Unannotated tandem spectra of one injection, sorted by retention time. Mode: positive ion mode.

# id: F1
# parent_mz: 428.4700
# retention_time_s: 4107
mass	norm. int.
325.3614	1
338.3776	4
339.3811	20
340.3846	30
341.3936	5
342.3997	2
356.3885	2
357.3917	14
358.3947	21
384.4465	1
428.4730	100

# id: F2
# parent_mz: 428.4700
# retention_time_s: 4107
mass	norm. int.
115.1153	11
174.0676	8
314.1186	9
315.2890	14
324.9219	16
330.6554	7
342.6748	100
359.1932	25
359.8918	15
385.3860	11
386.6945	5
410.0376	18
410.6759	22

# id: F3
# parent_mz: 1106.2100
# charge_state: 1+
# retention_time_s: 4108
mass	norm. int.
296.3307	4
297.3345	2
501.3783	2
552.6068	47
553.6100	100
554.6135	51

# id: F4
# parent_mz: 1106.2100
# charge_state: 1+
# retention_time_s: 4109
mass	norm. int.
552.8790	51
553.8245	100
554.8088	53

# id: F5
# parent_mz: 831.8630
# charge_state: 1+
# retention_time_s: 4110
mass	norm. int.
184.1142	18
646.8417	5
690.9854	16
718.9850	7
772.1261	15
773.8444	14
775.9740	15
786.1687	6
796.0504	10
799.9932	14
813.2035	10
814.0616	100
815.1211	15
817.0726	6

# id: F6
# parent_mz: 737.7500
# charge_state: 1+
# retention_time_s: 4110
mass	norm. int.
480.7359	7
481.7460	4
606.8783	13
611.8193	4
674.9955	5
680.0452	10
681.1517	5
681.7628	100
682.4935	5
701.9596	7
702.9796	11
719.1300	10
719.9709	61
720.8781	16

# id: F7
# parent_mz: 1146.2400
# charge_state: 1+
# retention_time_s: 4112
mass	norm. int.
543.6993	26
552.8079	64
557.7173	12
558.7406	11
559.6538	26
561.6661	22
566.7657	13
584.9064	12
585.7607	44
593.9092	20
594.9072	100
906.0887	12
1114.2418	100
1128.3851	20

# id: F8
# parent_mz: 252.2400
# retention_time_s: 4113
mass	norm. int.
140.9496	4
166.1469	6
180.8550	100
234.2850	10
235.1930	3

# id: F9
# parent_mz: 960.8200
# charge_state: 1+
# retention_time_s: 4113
mass	norm. int.
605.7087	60
641.6702	22
643.7451	17
885.0895	6
900.2452	9
903.1907	12
908.0070	30
909.9912	47
925.4149	18
926.0990	78
929.0327	7
942.1769	27
943.1707	75
944.0922	100

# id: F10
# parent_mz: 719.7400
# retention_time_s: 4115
mass	norm. int.
578.1983	4
578.8264	22
659.9763	7
660.9413	5
661.8668	18
662.8652	100
663.8552	58
673.9883	5
684.0215	9
687.9835	6
692.0442	4
700.9755	46
701.9473	77
702.9390	16

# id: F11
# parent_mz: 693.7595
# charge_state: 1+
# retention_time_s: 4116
mass	norm. int.
231.2726	17
273.3130	26
592.8834	12
633.9748	6
634.9738	7
635.8820	9
648.9035	7
657.8903	11
658.9068	6
660.9632	7
661.9603	6
674.9792	30
675.9099	100
676.8669	36

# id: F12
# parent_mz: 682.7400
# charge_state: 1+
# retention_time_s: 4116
mass	norm. int.
97.1004	6
123.1168	5
125.0966	5
143.1065	12
208.8200	4
224.1833	4
356.3893	11
357.3937	12
472.0305	5
541.8085	4
551.5939	8
592.6329	6
663.7173	8
682.7430	100

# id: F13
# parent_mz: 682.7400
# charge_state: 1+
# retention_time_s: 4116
mass	norm. int.
357.6516	9
521.8176	3
551.8538	7
585.8021	3
622.9107	3
624.9833	3
625.9363	3
626.8402	4
633.8671	2
646.9912	13
647.9265	18
664.1089	12
664.9803	100
665.9165	11

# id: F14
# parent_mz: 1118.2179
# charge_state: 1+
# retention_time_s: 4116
mass	norm. int.
254.2839	4
282.3151	3
296.3309	27
300.3258	6
310.3465	5
352.3926	4
515.3974	4
534.5957	7
548.6131	7
552.6070	100
557.4453	3
566.6228	100

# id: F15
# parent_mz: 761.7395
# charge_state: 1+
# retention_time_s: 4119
mass	norm. int.
184.1040	5
574.8270	2
590.8575	25
591.8204	100
592.6881	2
742.9762	4
743.9551	7

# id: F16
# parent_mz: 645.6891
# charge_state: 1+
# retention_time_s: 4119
mass	norm. int.
435.6502	4
519.7502	5
533.8327	4
561.7593	6
571.8493	4
585.7946	5
587.7126	13
589.8121	6
603.8687	8
609.8630	7
613.9059	5
626.9349	10
627.8508	100
628.8525	11

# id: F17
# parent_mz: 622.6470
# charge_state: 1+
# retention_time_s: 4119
mass	norm. int.
95.0855	3
123.1168	3
267.2679	100
282.3153	6
295.2992	5
296.3302	3
300.2889	5
300.3256	17
323.3304	98
338.3780	4
340.3209	4
356.3881	7
604.6346	6
622.6423	83

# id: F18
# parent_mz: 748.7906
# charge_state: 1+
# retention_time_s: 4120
mass	norm. int.
184.0745	5
553.8428	5
554.8805	9
607.8035	10
688.8839	5
690.9854	28
692.8539	7
703.1381	5
705.8480	10
712.8473	8
714.9677	4
730.0093	18
730.9729	100
731.9703	30

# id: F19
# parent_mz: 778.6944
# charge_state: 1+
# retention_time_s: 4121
mass	norm. int.
505.6056	29
507.6819	100
519.6266	18
521.6982	66
522.7479	31
533.6661	37
535.6912	54
549.8047	21
561.6935	20
563.6915	27
577.8254	24
743.8221	61
761.0239	67
761.9757	70

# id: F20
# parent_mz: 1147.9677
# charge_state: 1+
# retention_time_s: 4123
mass	norm. int.
109.1014	7
221.0092	6
238.8975	6
269.8812	6
362.8953	7
388.3936	100
391.4055	15
395.1872	7
431.4329	11
529.4157	13
571.4501	16
834.2299	8
871.5365	6
1102.7368	7

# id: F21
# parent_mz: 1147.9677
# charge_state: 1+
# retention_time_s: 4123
mass	norm. int.
489.6521	3
512.6526	2
529.5940	5
543.7324	3
561.6486	33
587.7445	14
595.9502	4
728.8595	3
881.9148	4
1076.2161	10
1099.3075	5
1116.2373	100
1117.1357	3
1130.3557	7

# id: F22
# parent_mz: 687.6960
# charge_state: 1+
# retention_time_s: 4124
mass	norm. int.
519.7866	6
554.8120	7
555.8137	13
561.7222	8
571.8473	7
585.8287	6
603.8289	6
627.8984	16
629.9202	13
631.8275	8
651.8502	12
668.9296	13
669.8887	100
670.7948	7

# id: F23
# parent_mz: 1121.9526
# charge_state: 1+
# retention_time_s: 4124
mass	norm. int.
489.5418	2
512.5742	3
529.7252	2
530.5962	4
561.5952	25
562.6289	22
703.8729	3
732.9048	3
883.0372	4
1051.2037	10
1074.2798	5
1091.1857	100
1104.4762	3
1105.3635	7

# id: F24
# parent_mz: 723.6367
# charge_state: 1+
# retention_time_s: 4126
mass	norm. int.
578.8176	12
606.8734	25
660.9005	9
662.9543	27
663.9261	29
664.9403	9
665.8605	12
666.9489	16
667.7393	13
679.8655	8
688.0387	11
704.9426	55
705.9139	100
706.9026	29

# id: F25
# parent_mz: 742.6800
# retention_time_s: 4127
mass	norm. int.
467.5130	14
468.6783	50
469.6995	49
523.5930	13
524.6761	53
525.6704	79
552.7705	8
553.6812	12
601.8194	11
683.9768	13
685.0159	15
686.7975	10
723.9648	75
724.9613	100

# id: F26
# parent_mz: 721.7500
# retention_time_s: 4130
mass	norm. int.
184.1516	8
595.6193	17
606.8916	6
661.9254	9
663.0072	29
663.8846	17
664.8987	10
665.8394	15
685.9949	6
686.9399	8
692.9863	7
702.9861	60
703.9723	100
704.9174	32

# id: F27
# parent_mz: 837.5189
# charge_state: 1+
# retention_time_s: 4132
mass	norm. int.
340.1517	55
375.7492	6
462.1984	5
580.7570	5
750.0548	7
751.0203	14
778.0394	15
778.8367	44
779.9670	15
780.9115	95
781.9938	67
818.9441	48
820.0742	100
820.8943	46

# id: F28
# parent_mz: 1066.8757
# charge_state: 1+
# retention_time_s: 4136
mass	norm. int.
95.0856	8
97.1012	4
109.1012	5
121.1011	4
135.1167	4
149.1322	3
154.0263	16
247.2415	4
265.2523	14
339.2891	3
366.3727	26
464.3490	6
506.3393	7
603.5342	100

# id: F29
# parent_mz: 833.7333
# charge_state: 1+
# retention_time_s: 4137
mass	norm. int.
356.2389	7
534.7758	8
536.7777	8
773.3540	8
774.0804	11
774.8916	7
776.0146	13
777.9825	28
788.0815	8
797.9806	7
802.0972	9
815.0746	26
816.0702	100
816.9542	20

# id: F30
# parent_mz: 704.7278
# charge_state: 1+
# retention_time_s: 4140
mass	norm. int.
184.1395	6
365.4061	4
644.8908	5
646.2073	5
647.0506	7
648.8267	10
658.9813	4
668.9071	6
669.9643	4
672.9651	8
677.0255	3
686.0123	18
686.9476	100
687.9172	56

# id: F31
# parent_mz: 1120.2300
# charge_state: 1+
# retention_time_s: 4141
mass	norm. int.
296.3278	3
297.3332	2
552.6066	54
553.6102	100
554.6129	47
566.6227	47
567.6257	100
568.6292	50

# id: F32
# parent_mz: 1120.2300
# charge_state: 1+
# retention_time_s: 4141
mass	norm. int.
552.8294	49
553.8268	91
554.8085	50
566.8116	48
567.8271	100
568.8444	52
1060.3844	2
1102.2596	3

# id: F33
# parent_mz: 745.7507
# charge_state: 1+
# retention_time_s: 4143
mass	norm. int.
603.8633	4
604.7177	29
671.8582	3
685.8911	9
686.8374	4
687.8826	6
689.8254	63
700.0321	4
701.9872	3
709.9418	7
714.0853	6
726.9652	11
728.0449	100
728.8739	6

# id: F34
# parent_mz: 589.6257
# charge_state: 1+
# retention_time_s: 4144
mass	norm. int.
123.1036	4
151.1677	7
351.3881	8
445.6647	4
491.6707	7
505.7982	12
519.7373	8
531.6394	5
533.8214	6
553.8019	5
559.8224	4
570.8635	7
571.7603	100
572.7510	10

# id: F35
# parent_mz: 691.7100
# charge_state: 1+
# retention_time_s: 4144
mass	norm. int.
550.8082	20
577.9073	7
578.8280	14
631.7913	8
633.9282	10
634.8708	7
635.7965	56
656.0532	7
659.9373	8
663.0138	9
664.0464	6
673.0087	47
673.9459	100
674.8898	19

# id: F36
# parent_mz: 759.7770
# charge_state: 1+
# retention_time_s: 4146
mass	norm. int.
184.1087	11
503.3951	5
531.6487	5
642.8682	5
699.7970	7
701.9355	6
702.8940	6
703.8877	19
714.0414	21
723.9854	6
728.0344	14
740.9720	11
742.0162	100
743.0923	6

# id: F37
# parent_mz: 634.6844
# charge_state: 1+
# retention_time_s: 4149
mass	norm. int.
536.8032	19
588.8839	11
602.8937	14
606.9265	50
615.8732	14
616.9202	100
617.8531	33

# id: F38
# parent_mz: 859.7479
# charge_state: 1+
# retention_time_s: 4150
mass	norm. int.
674.8485	13
785.9006	10
800.0746	18
801.2252	10
802.0283	26
802.9509	7
803.9521	22
824.1053	11
827.3542	8
828.1764	16
830.1124	8
841.2488	44
842.1090	100
843.1372	15

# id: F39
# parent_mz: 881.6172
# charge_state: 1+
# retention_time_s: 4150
mass	norm. int.
455.4409	24
511.5106	15
581.5601	25
637.5352	19
657.6840	20
713.6820	32
769.5886	27
824.0016	45
824.9583	32
825.9310	27
847.1096	17
863.1984	59
864.1307	100
865.0759	78

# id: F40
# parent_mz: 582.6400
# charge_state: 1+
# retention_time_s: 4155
mass	norm. int.
352.6881	4
353.6916	6
563.9990	100
564.9394	6

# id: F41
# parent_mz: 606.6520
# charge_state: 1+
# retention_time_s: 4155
mass	norm. int.
587.9177	14
588.8933	100
589.9084	25

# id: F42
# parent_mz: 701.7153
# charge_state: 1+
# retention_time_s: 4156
mass	norm. int.
463.7260	6
477.6884	9
491.6963	6
533.6710	7
561.8293	6
583.9151	6
617.8591	6
643.8605	7
645.8915	8
656.0451	6
665.9363	12
683.0662	14
683.9558	100
684.9859	8

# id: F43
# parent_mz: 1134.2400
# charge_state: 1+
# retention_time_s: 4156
mass	norm. int.
296.3307	6
297.3333	3
552.6070	50
553.6101	100
554.6135	45
567.6235	3
580.6383	46
581.6411	97
582.6445	50

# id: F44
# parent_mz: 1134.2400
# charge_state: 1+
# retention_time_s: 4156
mass	norm. int.
552.8483	50
553.8109	91
554.7804	43
555.4915	2
567.8530	2
580.8690	49
581.8351	100
582.8070	54

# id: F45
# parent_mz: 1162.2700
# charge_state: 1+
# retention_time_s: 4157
mass	norm. int.
580.6383	49
581.6414	100
582.6447	49

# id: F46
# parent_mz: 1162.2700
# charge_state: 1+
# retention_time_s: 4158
mass	norm. int.
580.8589	51
581.8320	100
582.7839	51
583.4899	3

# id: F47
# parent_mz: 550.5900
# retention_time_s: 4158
mass	norm. int.
300.4549	100
532.6464	56

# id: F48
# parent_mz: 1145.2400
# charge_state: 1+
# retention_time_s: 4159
mass	norm. int.
540.6483	63
552.8296	64
564.8551	100
565.9059	63
566.8205	67
568.1155	81
568.8544	73
579.0211	86
580.1040	78
580.9099	80
581.8945	93
584.7333	57
592.9236	59
1127.4008	72

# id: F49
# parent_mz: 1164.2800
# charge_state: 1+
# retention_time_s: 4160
mass	norm. int.
580.6386	16
581.6412	67
582.6445	100
583.6484	68
584.6493	16

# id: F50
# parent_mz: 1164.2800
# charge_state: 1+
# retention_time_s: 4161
mass	norm. int.
580.9117	16
581.8882	67
582.8845	100
583.8835	69
584.8602	20

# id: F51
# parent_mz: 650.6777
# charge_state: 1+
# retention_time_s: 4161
mass	norm. int.
310.3445	2
590.9378	3
592.8347	3
604.8356	3
605.9202	2
622.9390	4
631.9035	15
632.8777	100
633.8383	5

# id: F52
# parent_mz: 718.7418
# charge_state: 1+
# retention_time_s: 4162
mass	norm. int.
577.7634	25
660.9403	4
662.9445	6
666.0796	2
683.1749	3
683.9803	7
686.1925	3
687.0663	5
699.9712	8
700.9694	36
701.9646	100
702.9064	2

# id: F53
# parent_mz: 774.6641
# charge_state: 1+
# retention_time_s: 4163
mass	norm. int.
184.1392	4
580.8743	100
716.0149	2
743.0359	2
756.0193	10
757.0037	21
757.9969	2

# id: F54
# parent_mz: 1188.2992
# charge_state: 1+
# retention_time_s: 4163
mass	norm. int.
198.1048	3
239.1806	3
300.3263	4
576.4445	3
580.6377	83
581.6447	10
582.6333	5
606.6500	6
607.6589	14
608.6677	100
627.5192	8
655.5585	3
838.5212	3
1160.1453	5

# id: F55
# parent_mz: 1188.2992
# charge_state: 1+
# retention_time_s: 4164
mass	norm. int.
580.8741	71
581.8535	11
582.9260	4
606.8790	6
607.9081	12
608.8910	100
609.7209	3
627.8051	2

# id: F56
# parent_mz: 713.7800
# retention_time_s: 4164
mass	norm. int.
132.1381	20
133.1415	7
580.6388	8
581.6412	50
582.6446	100

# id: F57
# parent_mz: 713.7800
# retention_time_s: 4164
mass	norm. int.
580.9142	17
581.8909	100
582.8534	60
583.6527	4
695.9509	4

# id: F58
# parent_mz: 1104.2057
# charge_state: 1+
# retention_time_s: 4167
mass	norm. int.
296.3316	3
524.5751	98
552.6067	31
580.6382	100
653.4758	2
831.2216	2

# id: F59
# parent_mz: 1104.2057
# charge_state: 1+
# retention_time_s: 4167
mass	norm. int.
524.7980	75
552.8430	32
580.8522	100
581.6961	2

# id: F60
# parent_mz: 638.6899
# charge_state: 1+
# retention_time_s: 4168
mass	norm. int.
325.6527	5
382.6682	5
422.6502	8
508.8262	5
564.9163	5
577.8206	7
578.8778	7
580.6745	5
582.8014	11
602.8379	7
603.9280	5
620.2194	22
620.9408	100
621.9221	39

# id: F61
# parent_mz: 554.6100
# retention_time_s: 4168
mass	norm. int.
283.3193	2
296.3315	45
297.3349	58
298.3381	6
300.3261	6
301.3295	6
535.6008	28
536.6043	7
554.6152	100

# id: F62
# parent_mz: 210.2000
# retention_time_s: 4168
mass	norm. int.
138.1374	100

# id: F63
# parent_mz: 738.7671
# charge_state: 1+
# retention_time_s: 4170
mass	norm. int.
580.9298	29
607.9915	32
667.9928	9
678.9365	9
680.9846	27
681.9651	18
682.8553	20
695.3745	9
703.9299	16
706.9922	7
711.0940	8
720.9467	100
721.9990	35
724.1068	7

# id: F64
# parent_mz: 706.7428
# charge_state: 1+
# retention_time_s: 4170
mass	norm. int.
95.0857	4
97.1012	2
109.1011	3
123.1170	3
130.0863	5
184.0731	76
243.1739	10
244.1774	4
351.3629	4
366.3699	3
622.6837	5
633.6621	2
688.7344	7
706.7448	100

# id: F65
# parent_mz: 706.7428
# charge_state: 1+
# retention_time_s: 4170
mass	norm. int.
184.1323	10
243.2434	6
622.8689	12
632.9104	6
633.9796	5
653.8757	13
660.9954	4
671.0974	7
671.9182	100
672.8693	7
675.0194	6
687.9574	17
688.9402	55
689.8977	40

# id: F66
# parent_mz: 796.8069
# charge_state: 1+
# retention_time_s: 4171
mass	norm. int.
525.6915	12
526.7106	8
527.7977	6
551.8448	9
655.9169	11
684.7943	8
696.0933	9
737.8479	10
738.9620	10
739.9457	12
740.8729	100
763.7723	11
778.9856	57
779.9336	10

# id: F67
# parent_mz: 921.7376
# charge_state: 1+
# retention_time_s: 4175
mass	norm. int.
552.7999	26
575.7262	27
576.7693	26
580.8590	85
599.7101	25
600.7680	30
601.7355	24
602.8010	35
624.7655	15
861.7709	30
862.9897	21
903.1031	31
904.1592	78
905.0721	100

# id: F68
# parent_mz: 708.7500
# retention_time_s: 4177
mass	norm. int.
203.2556	8
623.8780	10
647.9587	15
652.9565	34
653.7622	7
655.9480	16
662.9569	15
663.8378	13
673.0195	12
673.9473	100
690.0449	24
690.9896	83
691.9644	70
693.8424	10

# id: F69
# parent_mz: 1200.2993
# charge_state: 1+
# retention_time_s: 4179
mass	norm. int.
580.9494	60
595.7325	9
596.7562	40
597.8529	33
610.7997	8
613.7166	100
614.7259	8
615.6805	10
621.0256	58
625.8730	8
639.9316	22
641.7631	13
960.1362	7
1182.3466	10

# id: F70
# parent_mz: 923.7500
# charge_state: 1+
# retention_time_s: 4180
mass	norm. int.
553.9348	14
580.9764	38
581.8989	50
582.8075	12
599.8070	10
600.7994	12
625.9196	10
812.0459	8
839.0018	8
864.1965	15
866.0634	46
905.2584	30
906.1854	100
907.0201	39

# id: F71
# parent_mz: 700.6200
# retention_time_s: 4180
mass	norm. int.
364.4339	4
580.8325	4
581.8796	32
582.8637	100
583.8590	33
681.9031	10
682.9156	15
683.8208	38

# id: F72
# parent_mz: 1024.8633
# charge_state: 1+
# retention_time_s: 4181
mass	norm. int.
464.5182	71
543.7501	7
561.7156	100
589.7487	4
606.8727	2
617.8945	2
686.8152	35
714.7333	19
784.8462	17
1006.5138	5
1007.2609	13

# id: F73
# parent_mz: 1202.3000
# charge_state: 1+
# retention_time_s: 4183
mass	norm. int.
429.2791	4
580.8530	43
597.6984	6
599.7948	4
613.7983	7
614.7230	5
615.7766	7
621.9303	8
622.8459	100
641.7241	27
651.0344	6
678.9824	4
1170.3019	5
1184.4406	5

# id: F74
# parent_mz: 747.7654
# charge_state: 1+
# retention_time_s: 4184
mass	norm. int.
184.1326	10
550.7564	5
606.8217	28
687.9768	5
689.0393	3
692.0665	6
703.0474	4
711.9680	9
713.0497	4
715.9568	5
720.1429	3
729.1659	17
730.0420	100
730.9595	13

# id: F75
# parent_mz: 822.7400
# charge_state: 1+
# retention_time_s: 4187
mass	norm. int.
95.0855	6
97.1008	4
109.1010	5
296.3287	4
298.3096	10
301.3264	3
380.3896	7
522.5536	4
534.5942	5
562.6289	4
590.6590	50
608.6332	6
636.6646	100
804.8793	3

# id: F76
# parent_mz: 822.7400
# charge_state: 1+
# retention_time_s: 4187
mass	norm. int.
521.6460	32
522.6465	98
523.6486	100
549.6759	31
550.6880	73
551.6998	90
575.7227	15
576.7250	61
577.7213	82
590.8662	20
605.7383	19
636.8992	33
805.1554	28
805.9900	55

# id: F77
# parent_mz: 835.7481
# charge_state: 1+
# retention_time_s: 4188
mass	norm. int.
471.3035	5
485.3192	6
499.3300	6
527.3637	6
541.3821	5
555.3995	6
569.4112	5
583.4280	5
611.4531	6
625.4714	5
667.5212	7
723.5829	96
779.6454	100
816.8825	5

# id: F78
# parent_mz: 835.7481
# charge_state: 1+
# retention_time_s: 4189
mass	norm. int.
597.6438	3
611.6686	2
625.7529	3
639.7484	3
653.6674	3
667.8450	3
695.7662	3
723.8542	10
779.8616	100
780.9144	3
817.1082	3
818.1550	10
819.0927	2

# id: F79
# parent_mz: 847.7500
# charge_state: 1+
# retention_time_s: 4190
mass	norm. int.
537.8225	3
547.6303	32
548.6716	64
550.7095	3
574.7665	2
575.7574	52
576.7215	100
577.7235	10
578.7219	7
604.8167	4
812.9349	2
829.0983	3
830.0752	7
830.9938	40

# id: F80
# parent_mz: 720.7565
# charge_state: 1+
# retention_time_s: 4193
mass	norm. int.
353.4236	4
437.6681	4
451.6570	6
465.6819	4
535.7145	4
579.7969	5
661.1155	4
664.8389	6
675.0222	5
685.9434	29
689.0562	4
702.0581	23
703.1676	71
703.9475	100

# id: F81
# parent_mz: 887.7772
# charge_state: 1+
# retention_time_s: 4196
mass	norm. int.
564.7485	7
588.9407	7
589.7802	7
631.8157	12
633.7712	7
828.1034	21
830.1349	8
831.9875	12
842.2198	7
852.3085	11
856.1814	15
869.1157	59
870.1696	100
871.1910	28

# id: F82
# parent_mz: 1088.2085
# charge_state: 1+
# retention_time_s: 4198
mass	norm. int.
501.5586	44
512.6257	15
526.6355	35
527.6549	34
669.8558	13
749.8256	13
762.8817	13
763.7866	20
1028.2720	17
1030.3268	23
1057.5204	11
1069.7939	12
1070.4280	100
1071.3380	27

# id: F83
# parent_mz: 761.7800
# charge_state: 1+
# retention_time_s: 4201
mass	norm. int.
124.9999	2
184.0732	100
185.0768	13

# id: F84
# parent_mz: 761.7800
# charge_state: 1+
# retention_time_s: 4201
mass	norm. int.
184.1116	38
185.1094	7
591.9133	4
648.9339	7
702.0516	5
703.9629	7
705.9308	21
717.0242	4
726.0416	9
726.9440	4
734.1307	6
743.0375	11
744.0149	100
744.9907	17

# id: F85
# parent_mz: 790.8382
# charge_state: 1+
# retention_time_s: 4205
mass	norm. int.
184.1690	3
492.7813	4
605.7589	100
606.7670	3
730.9344	5
732.9506	3
733.9890	4
734.9508	6
755.0090	5
756.0497	2
759.1677	3
772.0852	24
773.0383	58
773.9537	13

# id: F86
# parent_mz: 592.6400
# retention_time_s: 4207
mass	norm. int.
270.3641	47
298.3893	62
326.4382	57
338.5100	42
354.4782	100
382.5367	96
574.8420	77

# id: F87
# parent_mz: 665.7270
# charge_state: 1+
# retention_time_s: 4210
mass	norm. int.
609.6159	83
619.8618	23
630.8851	19
647.0082	53
647.9858	100
648.9080	46

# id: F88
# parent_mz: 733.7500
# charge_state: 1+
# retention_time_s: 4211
mass	norm. int.
95.0857	4
97.1015	4
109.1012	9
111.1168	3
123.1168	4
155.1179	5
184.0733	100
185.0768	14
203.1389	3
229.1583	4
425.3177	11
677.5989	11
714.7488	5
715.7564	6

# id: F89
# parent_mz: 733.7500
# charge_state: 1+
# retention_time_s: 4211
mass	norm. int.
184.1286	15
425.4589	11
481.5855	10
578.9243	9
620.9363	12
675.9786	8
677.8394	42
687.0846	7
696.9597	10
697.9174	9
705.0057	7
714.9929	61
715.9747	100
717.0339	21

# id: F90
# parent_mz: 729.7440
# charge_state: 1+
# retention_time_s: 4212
mass	norm. int.
435.6507	8
463.6527	8
477.6761	7
505.7465	8
519.8537	8
533.8447	8
547.8033	8
561.8763	7
645.8468	7
672.0863	9
673.9174	9
694.0360	10
711.0311	16
712.0137	100

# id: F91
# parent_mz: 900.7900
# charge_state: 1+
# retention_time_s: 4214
mass	norm. int.
575.8084	4
576.7317	5
599.7391	10
600.7701	23
601.7733	33
602.7719	34
603.7566	32
604.7931	5
628.8185	3
629.7830	4
866.0541	8
882.2112	7
883.0948	34
884.0615	100

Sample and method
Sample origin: Homo sapiens
Mass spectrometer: LTQ Orbitrap Velos
Method: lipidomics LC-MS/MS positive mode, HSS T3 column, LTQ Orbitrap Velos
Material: primary human airway epithelial cells
Time: 36 h
Treatment: mock infection
Study: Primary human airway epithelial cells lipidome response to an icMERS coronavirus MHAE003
